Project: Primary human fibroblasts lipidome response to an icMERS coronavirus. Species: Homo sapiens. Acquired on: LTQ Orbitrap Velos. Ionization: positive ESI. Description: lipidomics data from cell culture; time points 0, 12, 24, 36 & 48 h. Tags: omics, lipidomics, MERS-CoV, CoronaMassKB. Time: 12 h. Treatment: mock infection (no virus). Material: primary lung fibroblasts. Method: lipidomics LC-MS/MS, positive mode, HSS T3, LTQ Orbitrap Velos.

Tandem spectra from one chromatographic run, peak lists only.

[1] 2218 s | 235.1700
mz = 118.0483 193.2000 179.1125 165.1455 132.0880 119.0289 218.1982 175.1572 189.0175
I(rel) = 999 124 85 82 69 62 54 35 27

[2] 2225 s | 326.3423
mz = 250.9812 308.3422 265.8501 309.3490 267.1538 132.1411 318.3637 242.1697 284.9143 175.0373 282.3134 137.1110 165.2119 243.0345 179.0801 226.2722 133.0789 230.0021 200.1942 69.0726 200.9796 149.0182
I(rel) = 999 845 200 182 173 151 147 135 132 132 129 112 90 81 75 68 68 62 59 54 54 53

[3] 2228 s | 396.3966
mz = 378.3876 379.3135 336.3840 368.3172 366.2679 338.4156 310.6704 163.2003 352.8088 361.3528 211.1924 153.1735 239.1756 311.2847 111.0994 234.2165 291.1754 109.1356 364.3921 130.0222 279.3286 245.2005
I(rel) = 999 394 163 119 109 78 69 57 56 53 46 45 45 41 40 36 36 33 33 33 32 32

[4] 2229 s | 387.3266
mz = 201.1076 370.4102 369.2840 219.2071 173.0831 135.1277 329.1620 289.3436 255.1551 227.1724 343.2236 303.2188 310.2534 267.3320 331.3431 261.2362 275.2399 163.1502 315.6900 281.1864 129.1068 325.2670
I(rel) = 999 257 242 119 117 50 45 44 43 40 39 38 35 32 29 29 29 24 24 24 23 23

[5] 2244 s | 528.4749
mz = 510.6689 511.4586 519.7339 443.3225 493.5176 468.3976 483.3916 465.5358 512.4366 492.6015 441.4052 364.1707 473.3885 410.6564 208.2603 482.4882 437.3583 447.4412 467.2420 285.1745 485.0210 407.2022
I(rel) = 999 812 378 329 185 179 171 158 147 144 138 133 130 130 130 126 117 110 110 100 97 95

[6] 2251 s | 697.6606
mz = 599.6182 680.4943 323.3954 600.5574 637.5811 679.7045 689.3066 638.6226 636.2975 681.5186 566.7736 653.3948 360.9717 651.6934 661.4071 612.4848 621.5471 598.7715 540.7839 554.2801 574.6126 340.0394
I(rel) = 999 904 558 421 391 301 296 259 208 150 147 143 134 133 133 132 120 111 101 98 96 95

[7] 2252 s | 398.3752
mz = 380.3884 128.9535 128.0710 111.0442 352.3600 340.3137 313.3687 214.8529 334.1169 333.8745 152.8320 104.1091 117.9699 208.7694 347.9026 302.0251 365.8280
I(rel) = 999 740 600 509 459 414 350 346 338 331 330 326 322 320 317 313 312

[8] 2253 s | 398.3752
mz = 299.2711 381.3505 398.3801 337.8617 310.3847 128.0443 199.1298 341.9603 312.9725 328.2857 357.3444 340.0434 170.0815 240.9420 218.0255 233.0182 191.2199 354.3680 262.0816 390.3637 318.7501 238.9983
I(rel) = 999 459 167 119 102 95 87 72 62 61 56 55 45 39 37 36 36 35 34 30 29 29

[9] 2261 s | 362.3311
mz = 344.4086 345.3085 175.1090 270.2259 193.1537 287.2935 305.2382 204.1755 329.1042 135.1806 250.2932 321.3087 303.8679 277.2257 182.1927 320.1390 177.0361 209.1498 308.8731 307.2111 136.1026 214.1031
I(rel) = 999 423 399 231 222 210 208 201 199 192 190 178 168 167 161 143 134 128 123 107 106 105

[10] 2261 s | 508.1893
mz = 237.0800 336.3634 354.3755 311.1011
I(rel) = 999 176 58 32

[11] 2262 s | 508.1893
mz = 459.1621 490.4724 237.0424 491.5577 354.3562 489.4994 465.4810 472.5079 463.4026 456.0094 445.3888 423.9154 366.2586 426.2422 311.1582
I(rel) = 999 534 273 106 97 72 39 31 31 26 25 24 24 23 21

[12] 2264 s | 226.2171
mz = 209.2289 208.2020 137.1268 167.1572 191.1319 198.2493 166.1449 169.0842 126.1193 138.0469 186.0957 128.9527 163.1107 165.1888 162.1371 190.2232 180.1828 181.1524
I(rel) = 999 402 303 252 227 156 151 143 141 129 123 110 58 57 49 46 37 28

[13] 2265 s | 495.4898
mz = 478.5266 477.4595 439.3223 435.7643 434.7725 450.6750 453.3303 327.3343 479.5522 333.2281 412.7503 344.3806 463.6747 369.3392 395.4471 411.0291 351.2983 486.7745 427.8088 459.7236 214.1735 208.2087
I(rel) = 999 706 316 171 126 115 104 96 91 82 76 76 67 65 63 54 53 51 48 44 44 44

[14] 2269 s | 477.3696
mz = 459.5013 460.2920 419.0810 441.4637 432.4290 458.4984 403.3809 363.3348 151.0008 365.3466 421.3458 389.3448 351.1305 435.4011 417.4193 209.2280 445.3598 431.4916 442.4048 449.3527 102.1410 346.2473
I(rel) = 999 485 174 138 129 110 92 91 86 83 81 79 78 70 67 67 67 62 54 51 51 50

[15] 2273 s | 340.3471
mz = 323.3882 305.3176 322.3072 304.2978 270.2850 296.2796 110.9975 298.2839 255.2508 110.0825 164.1860 121.1084 214.2672 97.1081 207.2181 256.1572 136.0492 220.2360 248.2165 151.1082 149.0887 137.0529
I(rel) = 999 357 320 299 55 47 39 39 37 35 34 33 33 33 33 33 32 32 30 30 29 29

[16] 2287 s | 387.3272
mz = 201.1860 369.4348 173.0714 370.3329 202.1599 329.1945 295.1676 219.1651 342.2583 261.2995 343.2536 149.1082 203.2026 313.3734 328.1814 147.1059 324.3615 298.1245 269.2820 299.2712 353.3860
I(rel) = 999 762 173 93 58 57 46 45 44 41 37 36 34 32 29 26 24 24 22 22 20

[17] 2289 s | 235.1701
mz = 118.0201 217.2130 179.0439 175.0402 179.7948 135.1458 189.0480 133.1402 129.1289 218.1259 165.1150 193.1857 176.9602 137.1511 174.1135
I(rel) = 999 272 167 68 63 57 55 53 52 52 48 37 26 24 22

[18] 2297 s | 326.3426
mz = 251.0002 309.3327 308.2524 284.2497 269.2888 282.1664 267.1871 318.1966 164.1873 294.2230 192.1309 281.2903 291.1952 227.2513 258.1306 290.2984 214.1759 265.9656 221.1790 242.2919 182.7802 205.1721
I(rel) = 999 783 528 169 157 142 139 117 80 66 60 57 53 45 44 41 37 35 32 32 29 29

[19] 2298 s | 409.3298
mz = 391.3819 343.3895 373.3802 349.2994 151.1313 392.3950 363.7053 281.2904 139.1145 193.2155 267.2708 191.1732 307.3337 364.4447 163.1914 109.0574 123.1177 334.3550 345.3801 155.1943 165.1408 279.3292
I(rel) = 999 154 148 147 121 100 96 82 76 72 67 61 54 43 42 42 41 40 40 39 39 37

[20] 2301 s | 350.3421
mz = 332.2910 268.8965 192.1545 224.1713 109.0704 169.0874 273.0969 121.0850 324.8613 153.9629 292.2455 206.2131 280.2334 233.1836 164.1642 288.8555 95.1012 210.8473 290.0958 277.1849 262.2156 197.1218
I(rel) = 999 330 238 204 179 154 150 142 133 131 130 130 122 120 119 116 115 112 110 105 99 95

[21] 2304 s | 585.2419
mz = 568.3551 211.1569 567.6079 339.9925 566.6032 442.9984 527.9650 236.9640 498.6727
I(rel) = 999 291 245 144 47 40 28 26 21

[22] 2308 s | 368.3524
mz = 341.3396 324.3461 313.2658 351.2426 281.0819 95.0277 109.0850 295.1406 137.1045 111.1041 123.1009 340.4002 277.3476 81.0292 97.0685 299.1820 352.3702 148.9738 309.1198 125.0264 85.0967 285.0019
I(rel) = 999 982 895 491 319 271 270 200 196 192 191 175 171 166 161 152 108 108 103 91 88 80

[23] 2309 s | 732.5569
mz = 184.0296 547.6144 715.6956 714.6940 656.6876 673.8492 397.2028 159.0824 669.4576 578.6201
I(rel) = 999 242 127 49 33 27 24 22 21 20

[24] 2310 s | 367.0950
mz = 349.3828 309.0245 255.2403 340.1225 311.3484 227.2455 283.2762 213.1905 348.7521 241.2323 123.1519 191.1260 151.1923 335.2971 249.2702 307.2895 321.2842 109.0878 325.2297 85.1083 205.2159 322.3030
I(rel) = 999 613 161 153 151 124 111 110 98 94 84 82 73 68 62 57 50 49 48 45 42 42

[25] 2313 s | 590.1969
mz = 573.5455 572.6595 571.7761 545.9180 527.4272 530.6842 528.4040 459.5537 502.5602 441.3961 532.5570 177.2167 531.4980 200.2138 453.0523 543.5896 262.2377 226.2679 241.0947 520.7728 419.2824 296.2030
I(rel) = 999 343 210 199 122 115 91 80 79 70 68 60 49 46 46 46 44 42 40 39 38 36

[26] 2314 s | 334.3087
mz = 316.2689 292.3331 250.0188 166.1714 317.2020 175.1026 213.1451 257.0493 279.2562 319.1757 179.1589 113.1032 273.1449 125.1589 290.1064 208.2405 193.1810 192.2220 134.0733 190.1453 101.1336 221.2301
I(rel) = 999 798 517 356 316 200 154 140 124 119 119 109 108 107 102 98 81 74 69 69 64 62

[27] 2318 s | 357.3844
mz = 339.2500 340.3234 348.1799 209.0550 265.2580 319.8690 203.2214 260.1980 298.1287 133.1363 254.2061 195.1259 293.2992 261.2572 300.2086 159.0218 229.1747 349.2348 151.1194 268.7951 199.1143 247.2632
I(rel) = 999 798 523 496 393 381 213 212 186 184 163 160 154 153 137 135 134 129 122 112 106 93

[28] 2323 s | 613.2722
mz = 595.4885 596.4858 358.0746 555.4391 357.1142 591.8378 239.1910 314.1821 553.4153 535.2106 255.2483 578.5274 586.1834 442.5400 466.4788 309.2491 569.4719 291.3368 355.2693 410.2971 450.3523 537.2208
I(rel) = 999 569 308 279 268 189 155 150 143 129 125 118 115 108 105 101 100 97 96 95 93 92

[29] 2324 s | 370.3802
mz = 353.3961 326.3842 259.2604 355.1743 241.2520 283.2078 268.3173 147.0533 128.8976 301.0305 311.2037 315.2588 282.1311 327.3303 149.0525 356.3477 328.2259 354.3986 281.0902 314.2873 89.0167 245.2327
I(rel) = 999 377 342 183 165 162 148 145 103 80 62 43 32 30 27 25 24 24 23 22 22 21

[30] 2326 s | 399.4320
mz = 299.1308 255.0966 381.3246 199.0742 273.2018 128.9668 311.3520 300.2022 231.1602 296.2644 363.3648 353.3501 325.2217 111.0506 339.2846 391.1125 101.0296 343.2804 295.0941 245.2142 253.2181 310.3420
I(rel) = 999 677 239 170 169 149 122 84 77 60 49 41 40 40 40 27 25 25 24 23 23 20

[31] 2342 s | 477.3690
mz = 459.4727 460.4341 417.5040 432.4223 431.4540 419.4845 418.3431 468.7740 421.7933 441.4647 147.1595 454.2678 191.1473 369.2546 357.1413 195.1107 327.3427 310.1805 392.8017 365.3532 445.3933 287.1554
I(rel) = 999 395 248 242 171 150 109 97 93 92 89 74 70 67 64 63 58 57 53 52 51 49

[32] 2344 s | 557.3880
mz = 539.6425 540.6697 501.4293 499.4129 538.6990 436.8801 548.8431 497.3855 321.3361 427.4452 472.3865 455.4164 470.5434 522.3154 494.4646 134.0437 482.9000 495.5384 265.1959 155.1854 351.6891 512.8904
I(rel) = 999 530 115 108 107 98 95 80 78 78 70 68 68 63 59 57 55 54 52 52 51 45

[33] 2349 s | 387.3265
mz = 201.0549 370.3335 331.2456 352.3555 369.4567 173.0170 219.0862 202.1143 289.1356 149.0363 305.2267 203.0640
I(rel) = 999 202 155 134 104 102 67 56 25 24 22 20

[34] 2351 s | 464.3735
mz = 419.3294 447.3551 446.5040 417.9662 391.4708
I(rel) = 999 151 131 38 22

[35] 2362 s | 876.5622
mz = 789.6080 859.5358 691.7645 791.4445 817.5229 690.7942 756.7448 287.0269 841.6907 568.7029 790.6046 861.4966 663.5990 832.7942 844.6348 366.2285 509.4565 468.2908 634.7960 465.1880 590.0577 820.3632
I(rel) = 999 900 827 589 421 420 419 371 347 318 318 291 242 202 199 190 170 161 156 155 147 140

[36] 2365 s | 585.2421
mz = 568.4354 567.5877 339.9346 211.2025 419.3562 566.2434 299.2752 475.6595 527.4147 528.9254 371.3222 557.9101 372.3203 505.0503 295.3135 500.4313 211.9137 535.4573 301.2924 434.5320 549.6617 429.4913
I(rel) = 999 519 186 151 82 79 75 49 47 45 42 38 35 34 33 32 31 28 28 28 27 26

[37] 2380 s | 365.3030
mz = 347.3419 348.3472 295.3618 165.0876 137.0596 125.1366 123.0352 151.1530 329.3912 253.2447 109.1278 320.3953 281.2769 221.0626 235.2096 309.2822 262.2678 155.0994 193.1503 289.1895 149.0139 323.2492
I(rel) = 999 209 119 108 103 96 90 88 88 73 71 71 69 68 59 57 56 55 55 48 46 45

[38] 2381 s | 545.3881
mz = 527.5118 500.3941 487.3880 528.3571 471.2895 469.3255 485.3181 499.5916 483.4022 460.4234 509.5600 257.1019 489.4567 345.2514 457.5259 501.3596 503.4431 225.0503 359.4014 246.1959 414.8476 427.3476
I(rel) = 999 763 340 168 162 145 119 112 111 109 101 96 91 84 80 75 75 71 70 70 69 65

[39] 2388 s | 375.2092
mz = 319.1288 359.0921 357.4131 320.0815 358.3992 263.0958 315.1237 258.2774 317.3488 191.1575 136.9968 189.0151
I(rel) = 999 271 135 95 59 45 33 28 28 24 24 20

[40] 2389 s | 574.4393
mz = 237.2542 339.3764 556.9036 265.3337 219.2243 247.3107 487.4892 557.6766 341.3752 529.7924 555.5593 215.2659 455.3955 233.2271 501.5641 438.4986 272.2467 411.3360 519.5697 516.4537 468.3983 537.9520
I(rel) = 999 687 574 469 457 455 425 407 298 290 273 217 202 198 196 188 175 166 166 164 138 138

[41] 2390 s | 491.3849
mz = 473.4721 455.4195 433.4919 474.4675 482.9427 435.3867 445.5256 429.5206 414.2244 279.1571 248.1968 437.4887 425.7679 417.5083 388.7217 207.0140 346.2777 345.2074 137.0945 281.2591 430.8186 447.2656
I(rel) = 999 242 221 220 201 184 106 86 63 61 58 55 53 51 51 49 49 48 46 45 45 41

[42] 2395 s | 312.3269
mz = 294.2628 295.3600 253.2164 270.0930 97.1068 212.9256 135.0986 70.9793 152.1525 239.2600 268.2283 226.9301 225.1643 129.1587 224.0960 178.0302 257.2931 258.1709 137.8172 180.0134 280.3272 126.1288
I(rel) = 999 425 254 251 215 204 201 160 147 144 134 129 121 119 117 111 110 104 103 89 83 77

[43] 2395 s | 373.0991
mz = 357.0688 287.0074 268.9959 285.0099 286.0100 283.2640 267.0019 246.9596 184.9856 182.8335 234.8765 149.1478
I(rel) = 999 607 152 147 122 56 45 42 35 31 28 28

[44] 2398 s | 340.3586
mz = 284.2710 268.3035 280.2883 323.3281 322.3976 250.2589 123.0839 152.1256 98.0517 95.0652 137.1297 97.0770 111.0828 168.1499 248.2639 266.2958 297.3062 169.0990 125.1571 151.1553 187.8460 311.3324
I(rel) = 999 680 172 132 112 111 70 63 62 62 60 54 49 48 44 42 41 32 29 27 27 24

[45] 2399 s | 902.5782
mz = 287.0654 884.9388 782.6552 717.9257 842.8414 723.5974 620.4280 743.5990 461.6873 885.8521 545.7927 755.5000 493.4300 437.2911 796.2672 817.7557 603.6498 664.8932 721.5153 818.8372 643.5518 778.8823
I(rel) = 999 147 134 96 84 49 47 46 45 43 37 37 36 33 32 30 28 27 26 25 25 25

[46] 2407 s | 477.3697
mz = 459.3757 460.3554 417.3240 419.3654 432.3914 355.3428 125.1287 441.5227 447.4385 431.4437 421.3764 418.2135 273.1112 416.3343 102.1165 289.2489 349.3982 469.3614 140.0326 207.2020 461.2952 321.3922
I(rel) = 999 478 302 198 156 126 109 103 95 89 88 81 77 73 65 59 58 50 48 46 41 41

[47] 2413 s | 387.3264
mz = 201.1100 173.0555 369.3629 243.2510 202.1331 219.1357 370.4104 147.1488 161.1013 327.2533 289.1618 123.1272 257.2357 205.1682 217.0634
I(rel) = 999 121 116 54 48 39 39 28 27 25 23 22 22 21 20

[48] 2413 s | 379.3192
mz = 379.3233 123.1172 137.1327 95.0857 165.1654 111.1169 97.1006 96.0757 120.0333 289.2310 149.9839 111.8645
I(rel) = 999 89 65 51 34 31 29 28 28 28 24 24

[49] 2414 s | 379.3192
mz = 361.3582 362.3458 333.3647 253.2129 225.2087 239.2881 319.0582 137.1474 95.1230 295.3044 179.1440 323.3513 309.3619 370.8851 249.2724 97.0610 320.9262 231.0886 123.1570 151.1488 165.0947 197.1648
I(rel) = 999 130 112 112 103 94 89 81 72 70 67 66 58 58 56 52 52 51 51 50 46 43

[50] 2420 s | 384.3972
mz = 366.2914 366.9500 324.2866 356.3333 342.2854 339.1895 368.3771 260.1606 329.3607 137.0932 229.2296 155.0727 230.2122 273.3338 131.0370 298.3264 282.1561 270.3353 299.2726 252.1911 203.2509 318.3646
I(rel) = 999 272 235 231 150 142 105 95 93 89 81 81 80 76 67 64 62 58 58 57 56 54

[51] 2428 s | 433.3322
mz = 293.1775 275.1040 141.0577 127.0501 289.1625 307.2113 85.0607 99.0496 148.9496 415.4634 166.9421 321.0078 83.0152 323.0756 416.3689 287.9928 414.7083 113.1442 303.2129
I(rel) = 999 913 887 880 693 613 587 218 141 88 80 62 54 52 42 37 31 25 21

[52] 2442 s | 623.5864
mz = 286.1994 547.6360 606.4995 605.6628 228.1698 339.3261 587.4012 337.2173 578.5444 563.4454 565.5302 539.2656 567.6027 546.7262 503.3691 549.4402 581.3688 463.3613 615.2339 519.6769 427.4167 328.2493
I(rel) = 999 522 233 208 113 100 86 83 82 75 71 62 58 49 49 43 40 38 37 36 36 35

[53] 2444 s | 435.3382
mz = 417.3411 140.9692 375.3215 277.1681 127.0330 291.2019 276.1321 290.1742 85.0710 128.0876 377.3680 322.9184 309.2322 142.0430 294.1630 98.9521 295.1252 308.3052 143.1708 100.1246 351.3190 307.2038
I(rel) = 999 385 312 308 305 275 271 271 256 231 230 226 201 193 139 138 136 112 94 89 84 82

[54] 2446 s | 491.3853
mz = 473.4782 433.4497 431.4380 474.5159 482.8459 483.4470 435.3384 179.0070 455.4756 463.5422 461.4942 309.3393 403.4744 351.3573 430.6771 449.3312 301.3436 239.1737 393.2703 372.3616 205.1525 456.5151
I(rel) = 999 308 285 186 150 127 115 101 77 63 50 48 48 47 47 47 46 43 41 41 40 39

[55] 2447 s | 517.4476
mz = 405.3761 363.3636 502.4668 445.5341 406.4509 251.2573 461.3507
I(rel) = 999 146 97 34 29 28 21

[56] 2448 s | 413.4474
mz = 301.1414 189.0162 302.1451 171.0060
I(rel) = 999 167 136 95

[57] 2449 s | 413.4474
mz = 301.2200 395.4798 302.2423 396.4847 255.2552 287.3308 269.2344 273.3397 329.1678 245.2267 367.3310 339.3112 129.0070 353.3669 371.0851 355.3087 311.3859 357.3895 381.3040 382.4400 384.1509 365.4124
I(rel) = 999 858 222 217 154 136 132 117 106 84 83 81 81 77 77 66 59 56 55 55 55 54

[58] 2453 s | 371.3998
mz = 259.1961 355.1386 268.3131 353.4317 129.0359 241.1352 147.0941 356.1999 283.3395 315.3935 297.2385 311.2585 354.3703 221.2181 132.9213 111.0791 201.1905 88.9957 219.2596 329.3856 189.2293 312.2555
I(rel) = 999 937 292 253 244 238 226 217 149 97 91 89 70 65 62 50 48 41 32 31 30 29

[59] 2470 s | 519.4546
mz = 407.3624 406.3483 501.4241 504.5129 405.3621 502.2675 364.3388 510.8671 365.4368 447.4658 461.4210 459.4777 474.4032 393.3444 463.3927 511.4901 503.4418 499.1036 332.2774 327.7671 305.0053 149.0748
I(rel) = 999 674 426 267 107 98 94 78 68 63 63 53 41 37 35 34 31 31 31 25 23 22

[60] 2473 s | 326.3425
mz = 250.9595 308.2900 266.2159 183.1765 309.1901 267.2241 242.0963 132.0899 182.1559 214.1798 280.2438 127.0081 284.1800 310.0225 180.9528 165.1819 149.0534 283.0252 290.2962 241.0826 194.9820 231.1192
I(rel) = 999 485 320 239 203 104 87 76 74 70 66 58 57 57 57 55 55 50 49 47 45 43
